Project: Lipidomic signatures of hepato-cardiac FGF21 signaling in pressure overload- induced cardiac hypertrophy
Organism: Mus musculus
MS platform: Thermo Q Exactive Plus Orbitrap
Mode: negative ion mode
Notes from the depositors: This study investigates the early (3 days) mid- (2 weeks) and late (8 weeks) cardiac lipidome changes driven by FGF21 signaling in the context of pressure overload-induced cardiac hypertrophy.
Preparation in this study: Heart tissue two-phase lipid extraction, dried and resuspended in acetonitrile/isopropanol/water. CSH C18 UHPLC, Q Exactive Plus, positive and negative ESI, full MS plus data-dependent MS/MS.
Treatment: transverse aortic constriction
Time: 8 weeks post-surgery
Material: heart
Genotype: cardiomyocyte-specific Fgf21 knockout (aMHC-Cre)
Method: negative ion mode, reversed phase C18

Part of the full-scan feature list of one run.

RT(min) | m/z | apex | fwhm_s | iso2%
4.62 | 856.551 | 1.3e5 | 8 | -
4.62 | 218.877 | 1.2e5 | 46 | -
4.62 | 722.499 | 7.5e4 | 4 | -
4.64 | 841.536 | 8.4e4 | 5 | -
4.64 | 973.476 | 7.3e4 | 5 | -
4.64 | 938.524 | 6.0e4 | 4 | -
4.65 | 821.535 | 9.1e4 | 10 | -
4.65 | 764.525 | 7.4e4 | 5 | -
4.66 | 228.905 | 8.3e4 | 32 | -
4.66 | 267.006 | 6.4e4 | 51 | -
4.68 | 359.846 | 8.7e4 | 20 | -
4.68 | 815.562 | 6.5e4 | 21 | -
4.68 | 820.515 | 6.0e4 | 9 | -
4.69 | 907.535 | 3.8e5 | 6 | 16
4.69 | 804.498 | 1.5e5 | 7 | -
4.69 | 772.494 | 1.2e5 | 5 | -
4.69 | 788.525 | 9.7e4 | 11 | -
4.71 | 859.588 | 4.3e5 | 20 | -
4.72 | 230.988 | 7.0e4 | 9 | -
4.74 | 860.546 | 2.6e5 | 5 | -
4.74 | 749.546 | 1.8e5 | 6 | -
4.74 | 778.504 | 7.8e4 | 6 | -
4.77 | 997.476 | 7.7e4 | 10 | -
4.78 | 806.498 | 2.2e5 | 9 | -
4.78 | 748.514 | 8.2e4 | 10 | -
4.78 | 962.523 | 7.3e4 | 11 | -
4.78 | 858.567 | 6.5e4 | 7 | -
4.79 | 731.488 | 7.1e4 | 5 | -
4.81 | 908.583 | 2.0e5 | 7 | -
4.81 | 786.509 | 1.3e5 | 7 | -
4.81 | 243.953 | 7.8e4 | 32 | -
4.81 | 341.885 | 6.3e4 | 7 | -
4.82 | 244.904 | 6.4e4 | 17 | -
4.84 | 164.894 | 3.3e5 | 9 | -
4.84 | 178.858 | 1.4e5 | 10 | -
4.84 | 336.993 | 6.5e4 | 15 | -
4.85 | 832.515 | 4.0e5 | 6 | -
4.85 | 916.572 | 8.0e4 | 5 | -
4.89 | 341.858 | 6.9e4 | 21 | -
4.91 | 736.494 | 4.1e5 | 6 | -
4.91 | 305.023 | 7.6e4 | 76 | -
4.91 | 591.028 | 6.0e4 | 13 | -
4.93 | 200.939 | 2.6e5 | 50 | -
4.93 | 814.523 | 1.8e5 | 6 | -
4.93 | 405.017 | 9.6e4 | 17 | -
4.93 | 233.930 | 9.4e4 | 23 | -
4.93 | 415.021 | 9.2e4 | 17 | -
4.93 | 194.988 | 8.0e4 | 19 | -
4.93 | 796.514 | 7.7e4 | 6 | -
4.93 | 990.544 | 6.7e4 | 13 | -
4.93 | 176.071 | 6.0e4 | 21 | -
4.94 | 201.940 | 4.2e5 | 67 | -
4.94 | 158.885 | 3.4e5 | 258 | -
4.94 | 828.519 | 2.4e5 | 8 | -
4.94 | 219.878 | 2.3e5 | 236 | -
4.94 | 495.029 | 1.0e5 | 9 | -
4.94 | 251.140 | 7.7e4 | 21 | -
4.94 | 599.034 | 7.3e4 | 7 | -
4.94 | 595.040 | 7.1e4 | 4 | -
4.94 | 629.025 | 6.8e4 | 13 | -
4.94 | 547.058 | 6.6e4 | 11 | -
4.94 | 513.019 | 6.4e4 | 18 | -
4.94 | 154.973 | 6.4e4 | 5 | -
4.94 | 461.043 | 6.4e4 | 11 | -
4.94 | 182.986 | 6.2e4 | 33 | -
4.96 | 206.942 | 3.2e5 | 13 | -
4.96 | 203.940 | 2.6e5 | 55 | -
4.96 | 236.930 | 1.9e5 | 12 | -
4.96 | 942.549 | 1.7e5 | 10 | -
4.96 | 355.020 | 1.1e5 | 12 | -
4.96 | 501.036 | 1.0e5 | 12 | -
4.96 | 437.023 | 8.8e4 | 22 | -
4.96 | 397.031 | 8.4e4 | 17 | -
4.96 | 300.992 | 8.2e4 | 66 | -
4.96 | 295.001 | 6.7e4 | 49 | -
4.96 | 174.887 | 6.6e4 | 13 | -
4.96 | 537.018 | 6.4e4 | 28 | -
4.96 | 281.005 | 6.2e4 | 23 | -
4.97 | 1023.491 | 3.7e5 | 10 | 25
4.97 | 864.533 | 3.3e5 | 8 | 37
4.97 | 725.642 | 2.8e5 | 10 | -
4.97 | 746.615 | 2.6e5 | 10 | -
4.97 | 473.283 | 2.2e5 | 10 | -
4.97 | 790.504 | 1.5e5 | 7 | -
4.97 | 241.010 | 1.2e5 | 53 | -
4.97 | 815.525 | 1.2e5 | 8 | -
4.97 | 337.030 | 1.2e5 | 8 | -
4.97 | 341.004 | 1.1e5 | 88 | -
4.97 | 367.020 | 1.0e5 | 10 | -
4.97 | 449.024 | 9.7e4 | 9 | -
4.97 | 192.988 | 9.6e4 | 70 | -
4.97 | 565.049 | 9.4e4 | 9 | -
4.97 | 230.931 | 9.2e4 | 22 | -
4.97 | 579.028 | 9.1e4 | 15 | -
4.97 | 273.017 | 9.1e4 | 78 | -
4.97 | 401.006 | 8.9e4 | 24 | -
4.97 | 539.034 | 8.6e4 | 10 | -
4.97 | 643.040 | 8.4e4 | 18 | -
4.97 | 262.995 | 8.2e4 | 100 | -
4.97 | 313.165 | 8.0e4 | 29 | -
4.97 | 707.053 | 8.0e4 | 16 | -
4.97 | 577.032 | 7.8e4 | 47 | -
4.97 | 631.021 | 7.2e4 | 7 | -
4.97 | 519.027 | 7.2e4 | 20 | -
4.97 | 615.046 | 6.7e4 | 33 | -
4.97 | 232.984 | 6.6e4 | 6 | -
4.97 | 515.015 | 6.6e4 | 28 | -
4.97 | 661.031 | 6.4e4 | 27 | -
4.97 | 569.024 | 6.3e4 | 30 | -
4.97 | 617.025 | 6.2e4 | 5 | -
4.97 | 702.587 | 6.1e4 | 7 | -
4.97 | 715.040 | 6.1e4 | 7 | -
4.97 | 669.056 | 6.1e4 | 6 | -
4.97 | 609.055 | 6.0e4 | 5 | -
4.98 | 988.538 | 3.5e5 | 11 | -
4.98 | 1022.492 | 2.2e5 | 11 | -
4.98 | 234.929 | 1.3e5 | 15 | -
4.98 | 219.113 | 1.2e5 | 54 | -
4.98 | 257.005 | 9.0e4 | 39 | -
4.98 | 429.037 | 8.1e4 | 27 | -
4.98 | 162.998 | 7.6e4 | 63 | -
4.98 | 743.636 | 7.2e4 | 6 | -
4.98 | 679.058 | 7.1e4 | 6 | -
4.98 | 235.930 | 7.1e4 | 25 | -
4.98 | 353.005 | 6.9e4 | 25 | -
4.98 | 413.026 | 6.7e4 | 23 | -
4.98 | 258.008 | 6.5e4 | 13 | -
4.98 | 238.932 | 6.4e4 | 36 | -
4.98 | 190.993 | 6.3e4 | 14 | -
4.98 | 381.019 | 6.3e4 | 10 | -
4.98 | 693.471 | 6.2e4 | 4 | -
4.98 | 319.002 | 6.1e4 | 31 | -
4.98 | 166.991 | 6.1e4 | 8 | -
4.98 | 224.998 | 6.0e4 | 33 | -
4.99 | 860.419 | 9.9e4 | 4 | -
4.99 | 188.997 | 8.9e4 | 40 | -
4.99 | 509.024 | 7.7e4 | 21 | -
4.99 | 675.047 | 7.6e4 | 18 | -
4.99 | 245.004 | 6.5e4 | 11 | -
4.99 | 575.053 | 6.5e4 | 7 | -
4.99 | 269.003 | 6.4e4 | 23 | -
5.01 | 383.016 | 1.1e5 | 9 | -
5.01 | 909.422 | 9.9e4 | 7 | -
5.01 | 265.011 | 7.6e4 | 44 | -
5.01 | 389.006 | 6.8e4 | 66 | -
5.01 | 163.888 | 6.7e4 | 36 | -
5.01 | 551.033 | 6.5e4 | 29 | -
5.01 | 609.038 | 6.4e4 | 16 | -
5.01 | 255.026 | 6.4e4 | 23 | -
5.02 | 742.633 | 9.1e4 | 14 | -
5.02 | 497.024 | 9.0e4 | 17 | -
5.02 | 815.562 | 6.9e4 | 47 | -
5.02 | 301.012 | 6.6e4 | 27 | -
5.02 | 343.003 | 6.1e4 | 4 | -
5.03 | 172.097 | 3.7e5 | 145 | -
5.03 | 762.601 | 2.3e5 | 28 | -
5.03 | 839.619 | 1.4e5 | 50 | -
5.04 | 806.535 | 1.2e5 | 9 | -
5.04 | 909.551 | 9.6e4 | 7 | -
5.04 | 212.997 | 8.2e4 | 25 | -
5.04 | 479.034 | 7.1e4 | 42 | -
5.04 | 487.021 | 7.1e4 | 36 | -
5.04 | 529.031 | 6.9e4 | 74 | -
5.05 | 465.018 | 9.3e4 | 88 | -
5.05 | 156.065 | 7.9e4 | 49 | -
5.05 | 349.013 | 6.9e4 | 51 | -
5.06 | 342.855 | 9.3e4 | 23 | -
5.06 | 341.858 | 6.9e4 | 14 | -
5.06 | 235.145 | 6.8e4 | 54 | -
5.06 | 230.988 | 6.5e4 | 5 | -
5.07 | 719.488 | 1.4e5 | 10 | -
5.09 | 836.525 | 4.1e5 | 5 | 16
5.09 | 547.021 | 6.8e4 | 85 | -
5.10 | 183.916 | 1.1e5 | 9 | -
5.10 | 240.911 | 8.4e4 | 11 | -
5.10 | 359.846 | 8.1e4 | 8 | -
5.10 | 182.918 | 7.9e4 | 10 | -
5.10 | 243.953 | 7.3e4 | 11 | -
5.10 | 177.888 | 7.2e4 | 10 | -
5.10 | 227.907 | 6.8e4 | 9 | -
5.10 | 180.889 | 6.1e4 | 124 | -
5.10 | 215.845 | 6.0e4 | 10 | -
5.12 | 330.857 | 1.5e5 | 13 | -
5.12 | 198.903 | 1.4e5 | 9 | -
5.12 | 332.856 | 1.1e5 | 15 | -
5.12 | 217.878 | 1.0e5 | 8 | -
5.12 | 226.909 | 8.5e4 | 10 | -
5.13 | 199.850 | 4.2e5 | 9 | -
5.13 | 244.897 | 3.4e5 | 8 | -
5.13 | 201.858 | 2.7e5 | 14 | -
5.13 | 258.901 | 1.9e5 | 13 | -
5.13 | 788.525 | 1.3e5 | 6 | -
5.13 | 818.514 | 9.8e4 | 5 | -
5.14 | 242.823 | 2.0e5 | 14 | -
5.14 | 198.864 | 1.4e5 | 12 | -
5.14 | 338.858 | 1.2e5 | 12 | -
5.14 | 335.857 | 1.1e5 | 14 | -
5.14 | 228.905 | 7.8e4 | 12 | -
5.16 | 808.514 | 9.7e4 | 12 | -
5.16 | 202.856 | 9.0e4 | 11 | -
5.16 | 212.997 | 7.5e4 | 14 | -
5.16 | 210.847 | 7.0e4 | 12 | -
5.16 | 710.477 | 6.6e4 | 3 | -
5.16 | 455.014 | 6.0e4 | 52 | -
5.18 | 240.825 | 3.4e5 | 14 | -
5.18 | 860.590 | 3.1e5 | 47 | -
5.18 | 765.577 | 1.7e5 | 6 | -
5.18 | 878.593 | 1.7e5 | 5 | -
5.18 | 895.536 | 9.7e4 | 6 | -
5.18 | 985.476 | 8.4e4 | 3 | -
5.18 | 950.523 | 7.1e4 | 3 | -
5.19 | 243.824 | 4.0e5 | 13 | -
5.19 | 244.823 | 3.3e5 | 14 | -
5.19 | 336.856 | 3.0e5 | 14 | -
5.19 | 248.826 | 2.2e5 | 12 | -
5.19 | 243.906 | 1.5e5 | 10 | -
5.19 | 216.853 | 1.2e5 | 11 | -
5.19 | 924.577 | 1.1e5 | 6 | -
5.19 | 304.866 | 7.7e4 | 10 | -
5.19 | 230.988 | 7.3e4 | 3 | -
5.19 | 815.543 | 6.8e4 | 9 | -
5.19 | 247.824 | 6.8e4 | 11 | -
5.19 | 176.858 | 6.0e4 | 5 | -
5.20 | 245.824 | 2.1e5 | 14 | -
5.20 | 832.550 | 2.1e5 | 6 | -
5.20 | 178.858 | 1.4e5 | 11 | -
5.20 | 176.071 | 7.4e4 | 47 | -
5.20 | 451.003 | 6.4e4 | 10 | -
5.22 | 204.878 | 6.1e4 | 25 | -
5.23 | 334.855 | 1.9e5 | 13 | -
5.23 | 333.857 | 1.7e5 | 14 | -
5.23 | 161.912 | 8.2e4 | 23 | -
5.23 | 150.888 | 7.5e4 | 24 | -
5.23 | 777.472 | 7.3e4 | 5 | -
5.23 | 219.004 | 7.0e4 | 98 | -
5.23 | 1271.748 | 6.8e4 | 6 | -
5.24 | 182.855 | 1.9e5 | 7 | -
5.24 | 176.858 | 1.6e5 | 6 | -
5.24 | 207.878 | 1.1e5 | 15 | -
5.24 | 205.877 | 7.7e4 | 17 | -
5.26 | 936.440 | 3.6e5 | 9 | -
5.26 | 178.858 | 3.3e5 | 6 | -
5.26 | 174.860 | 3.0e5 | 7 | -
5.26 | 725.642 | 2.5e5 | 8 | -
5.26 | 182.860 | 2.3e5 | 7 | -
5.26 | 473.283 | 2.3e5 | 8 | -
5.26 | 179.859 | 2.2e5 | 7 | -
5.26 | 210.848 | 1.6e5 | 7 | -
5.26 | 206.850 | 1.6e5 | 8 | -
5.26 | 790.503 | 1.3e5 | 11 | -
5.26 | 764.524 | 1.3e5 | 9 | -
5.26 | 180.855 | 1.1e5 | 6 | -
5.26 | 211.849 | 9.6e4 | 8 | -
5.26 | 184.858 | 9.2e4 | 4 | -
5.26 | 641.045 | 8.1e4 | 11 | -
5.26 | 208.848 | 8.0e4 | 7 | -
5.26 | 399.010 | 7.0e4 | 12 | -
5.26 | 559.041 | 6.5e4 | 31 | -
5.26 | 595.023 | 6.1e4 | 11 | -
5.28 | 958.390 | 3.8e5 | 5 | 67
5.28 | 177.859 | 3.7e5 | 6 | -
5.28 | 212.849 | 3.1e5 | 7 | -
5.28 | 854.495 | 2.5e5 | 5 | -
5.28 | 730.619 | 2.4e5 | 9 | -
5.28 | 902.429 | 2.2e5 | 4 | -
5.28 | 934.440 | 2.1e5 | 9 | -
5.28 | 209.849 | 2.0e5 | 7 | -
5.28 | 920.440 | 1.7e5 | 9 | -
5.28 | 884.440 | 1.6e5 | 4 | -
5.28 | 179.856 | 1.4e5 | 7 | -
5.28 | 808.551 | 1.3e5 | 15 | -
5.28 | 170.986 | 1.2e5 | 55 | -
5.28 | 756.498 | 1.0e5 | 8 | -
5.28 | 653.044 | 9.3e4 | 9 | -
5.28 | 701.584 | 8.7e4 | 13 | -
5.28 | 854.573 | 8.2e4 | 8 | -
5.28 | 235.000 | 8.1e4 | 90 | -
5.28 | 481.013 | 8.0e4 | 15 | -
5.28 | 181.856 | 8.0e4 | 8 | -
5.28 | 231.005 | 7.3e4 | 70 | -
5.29 | 214.846 | 1.0e5 | 9 | -
5.29 | 527.035 | 7.7e4 | 21 | -
5.29 | 477.038 | 7.2e4 | 14 | -
5.29 | 733.051 | 7.0e4 | 10 | -
5.29 | 317.007 | 6.6e4 | 6 | -
5.29 | 445.032 | 6.2e4 | 6 | -
5.29 | 481.333 | 6.1e4 | 23 | -
5.30 | 883.535 | 3.9e5 | 7 | 18
5.30 | 513.019 | 7.5e4 | 7 | -
5.30 | 423.008 | 7.0e4 | 67 | -
5.30 | 159.055 | 6.9e4 | 52 | -
5.30 | 267.010 | 6.7e4 | 5 | -
5.30 | 605.026 | 6.4e4 | 16 | -
5.30 | 832.514 | 6.0e4 | 5 | -
5.31 | 795.518 | 2.2e5 | 7 | -
5.31 | 999.491 | 1.3e5 | 9 | -
5.31 | 937.442 | 1.3e5 | 8 | -
5.31 | 214.851 | 1.1e5 | 9 | -
5.31 | 474.286 | 8.2e4 | 9 | -
5.31 | 946.454 | 8.1e4 | 7 | -
5.31 | 289.012 | 6.9e4 | 107 | -
5.31 | 673.051 | 6.6e4 | 21 | -
5.31 | 918.549 | 6.5e4 | 7 | -
5.31 | 603.047 | 6.0e4 | 9 | -
5.33 | 964.538 | 1.1e5 | 10 | -
5.33 | 867.551 | 9.7e4 | 12 | -
5.33 | 283.001 | 8.8e4 | 35 | -
5.33 | 747.610 | 8.4e4 | 34 | -
5.33 | 371.015 | 7.9e4 | 100 | -
5.33 | 451.039 | 7.3e4 | 9 | -
5.33 | 433.012 | 7.2e4 | 49 | -
5.33 | 431.016 | 7.0e4 | 24 | -
5.33 | 281.005 | 6.1e4 | 39 | -
5.34 | 744.498 | 1.2e5 | 6 | -
5.34 | 369.000 | 1.0e5 | 28 | -
5.34 | 840.533 | 9.4e4 | 7 | -
5.34 | 998.492 | 7.6e4 | 8 | -
5.34 | 218.129 | 7.3e4 | 61 | -
5.34 | 515.052 | 6.8e4 | 22 | -
5.34 | 563.016 | 6.0e4 | 11 | -
5.37 | 835.570 | 8.5e4 | 13 | -
5.39 | 199.850 | 3.3e5 | 4 | -
5.39 | 859.535 | 2.6e5 | 7 | -
5.39 | 686.477 | 1.5e5 | 7 | -
5.39 | 212.997 | 7.6e4 | 5 | -
5.40 | 325.181 | 1.4e5 | 29 | -
5.40 | 183.916 | 7.1e4 | 7 | -
5.40 | 166.890 | 6.3e4 | 14 | -
5.42 | 243.824 | 3.4e5 | 7 | -
5.42 | 336.856 | 2.6e5 | 8 | -
5.42 | 245.824 | 1.9e5 | 7 | -
5.42 | 198.903 | 1.1e5 | 5 | -
5.42 | 166.086 | 9.5e4 | 17 | -
5.42 | 304.866 | 7.0e4 | 7 | -
5.42 | 205.877 | 6.3e4 | 5 | -
5.42 | 784.514 | 6.1e4 | 10 | -
5.43 | 778.569 | 3.2e5 | 6 | -
5.43 | 244.897 | 2.3e5 | 6 | -
5.43 | 845.428 | 2.2e5 | 6 | 29
5.43 | 892.547 | 2.0e5 | 5 | -
5.43 | 258.901 | 1.9e5 | 6 | -
5.43 | 242.823 | 1.8e5 | 7 | -
5.43 | 834.567 | 1.5e5 | 13 | -
5.43 | 178.858 | 1.1e5 | 8 | -
5.43 | 335.857 | 1.1e5 | 7 | -
5.43 | 202.856 | 1.0e5 | 6 | -
5.43 | 795.559 | 9.9e4 | 5 | -
5.43 | 732.564 | 8.8e4 | 6 | -
5.43 | 240.911 | 7.6e4 | 7 | -
5.43 | 274.896 | 6.3e4 | 6 | -
5.43 | 201.879 | 6.2e4 | 6 | -
5.43 | 356.999 | 6.0e4 | 29 | -
5.44 | 199.850 | 3.9e5 | 4 | -
5.44 | 244.823 | 3.7e5 | 7 | -
5.44 | 201.858 | 2.8e5 | 7 | -
5.44 | 243.906 | 1.5e5 | 7 | -
5.44 | 216.853 | 1.4e5 | 7 | -
5.44 | 848.426 | 8.0e4 | 6 | -
5.44 | 923.385 | 6.9e4 | 5 | -
5.44 | 627.029 | 6.0e4 | 5 | -
5.44 | 247.824 | 6.0e4 | 6 | -
5.46 | 186.112 | 1.6e5 | 79 | -
5.47 | 221.129 | 1.5e5 | 51 | -
5.47 | 154.991 | 7.6e4 | 64 | -
5.47 | 279.006 | 6.3e4 | 30 | -
5.48 | 790.540 | 3.9e5 | 7 | 12
5.48 | 533.043 | 6.6e4 | 88 | -
5.49 | 321.018 | 6.5e4 | 91 | -
5.49 | 591.047 | 6.3e4 | 24 | -
5.51 | 180.988 | 8.3e4 | 122 | -
5.52 | 172.097 | 3.9e5 | 23 | -
5.52 | 766.540 | 2.1e5 | 8 | -
5.52 | 843.552 | 1.9e5 | 8 | -
5.52 | 816.533 | 1.2e5 | 8 | -
5.52 | 279.171 | 1.1e5 | 15 | -
5.52 | 245.004 | 7.3e4 | 32 | -
5.52 | 277.011 | 6.2e4 | 21 | -
5.52 | 583.040 | 6.1e4 | 69 | -
5.52 | 629.025 | 6.0e4 | 17 | -
5.53 | 844.596 | 2.8e5 | 40 | -
5.53 | 975.491 | 2.4e5 | 7 | 28
5.53 | 940.538 | 1.6e5 | 8 | 21
5.53 | 974.492 | 1.4e5 | 8 | -
5.53 | 766.523 | 8.6e4 | 12 | -
5.53 | 235.145 | 6.2e4 | 29 | -
5.54 | 341.858 | 7.8e4 | 10 | -
5.54 | 228.905 | 7.6e4 | 30 | -
5.54 | 421.012 | 6.6e4 | 23 | -
5.55 | 866.535 | 1.1e5 | 6 | -
5.55 | 836.524 | 9.2e4 | 7 | -
5.55 | 253.119 | 7.7e4 | 59 | -
5.55 | 720.498 | 7.5e4 | 9 | -
5.55 | 823.625 | 7.3e4 | 32 | -
5.55 | 152.996 | 7.2e4 | 74 | -
5.55 | 212.997 | 7.0e4 | 15 | -
5.55 | 230.988 | 6.9e4 | 16 | -
5.55 | 726.645 | 6.2e4 | 7 | -
5.57 | 796.514 | 1.4e5 | 10 | -
5.57 | 885.551 | 1.2e5 | 7 | -
5.57 | 200.997 | 9.4e4 | 42 | -
